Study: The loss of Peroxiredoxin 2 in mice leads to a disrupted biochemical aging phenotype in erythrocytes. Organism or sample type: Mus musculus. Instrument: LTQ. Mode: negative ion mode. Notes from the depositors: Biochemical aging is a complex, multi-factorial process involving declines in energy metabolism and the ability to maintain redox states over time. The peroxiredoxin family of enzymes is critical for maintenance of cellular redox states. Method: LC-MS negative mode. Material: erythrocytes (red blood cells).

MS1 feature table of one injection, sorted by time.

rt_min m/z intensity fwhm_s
4.52 313.2 3.8e3 2
4.52 478.1 3.2e3 2
4.52 372.7 2.2e3 6
4.52 272.7 1.9e3 1
4.52 362.5 1.6e3 5
4.52 429.4 1.5e3 6
4.52 498.4 1.3e3 6
4.52 461.6 1.2e3 9
4.52 394.8 1.2e3 3
4.52 480.0 1.2e3 5
4.52 335.5 1.1e3 9
4.53 502.4 2.0e3 7
4.53 462.6 1.4e3 6
4.53 393.7 1.4e3 6
4.53 398.4 1.3e3 5
4.53 409.9 1.2e3 4
4.53 542.0 1.2e3 7
4.53 391.1 1.1e3 4
4.53 520.7 1.1e3 9
4.53 416.1 1.1e3 3
4.53 557.6 1.0e3 2
4.53 338.1 1.0e3 4
4.53 578.8 1.0e3 7
4.54 458.2 3.3e3 2
4.54 343.2 2.4e3 2
4.54 293.2 1.9e3 3
4.54 373.0 1.8e3 8
4.54 350.9 1.6e3 9
4.54 420.5 1.3e3 5
4.54 423.3 1.1e3 3
4.54 414.8 1.1e3 4
4.54 445.0 1.1e3 5
4.54 625.4 1.0e3 5
4.55 457.2 5.5e3 2
4.55 329.7 2.4e3 2
4.55 365.3 1.9e3 4
4.55 286.4 1.8e3 1
4.55 456.6 1.8e3 5
4.55 612.4 1.2e3 5
4.55 413.7 1.1e3 7
4.55 425.2 1.0e3 4
4.55 535.5 1.0e3 4
4.55 500.4 1.8e3 6
4.55 460.9 1.7e3 8
4.55 268.2 1.5e3 4
4.55 545.4 1.0e3 4
4.55 608.5 9.9e2 4
4.56 356.6 5.0e3 24
4.56 485.5 1.4e3 3
4.56 363.2 1.3e3 6
4.56 518.5 1.2e3 10
4.56 688.4 1.1e3 4
4.56 585.6 1.0e3 10
4.56 622.8 1.0e3 4
4.57 524.1 2.4e3 8
4.57 564.1 1.5e3 3
4.57 353.1 1.5e3 4
4.57 424.5 1.4e3 6
4.57 308.9 1.3e3 6
4.57 546.5 1.3e3 15
4.57 577.8 1.2e3 5
4.57 439.6 1.2e3 4
4.58 174.3 9.3e3 2
4.58 228.2 3.9e3 4
4.58 434.6 1.6e3 6
4.58 395.6 1.5e3 5
4.58 341.3 1.4e3 8
4.58 560.1 1.1e3 2
4.58 412.8 1.0e3 8
4.58 704.4 1.0e3 3
4.58 337.0 9.9e2 7
4.58 385.1 1.6e3 2
4.58 471.3 1.2e3 3
4.59 396.7 1.5e3 5
4.60 333.6 3.9e3 37
4.60 239.2 3.5e3 3
4.60 417.0 1.7e3 9
4.60 407.8 1.6e3 4
4.60 326.3 1.6e3 3
4.60 273.0 1.4e3 4
4.60 336.0 1.2e3 4
4.60 487.4 1.1e3 4
4.61 418.8 4.0e3 6
4.61 311.2 3.5e3 3
4.61 476.3 2.1e3 4
4.61 325.0 1.4e3 6
4.61 345.9 1.3e3 9
4.61 464.0 1.2e3 4
4.61 673.2 2.5e3 2
4.61 378.7 1.4e3 3
4.61 442.8 1.4e3 12
4.61 332.6 1.2e3 3
4.61 633.1 1.2e3 5
4.61 388.8 1.0e3 5
4.62 212.1 4.9e3 7
4.62 262.2 3.0e3 2
4.62 502.0 1.7e3 5
4.62 142.3 1.6e3 9
4.62 546.6 1.3e3 5
4.62 406.9 1.3e3 5
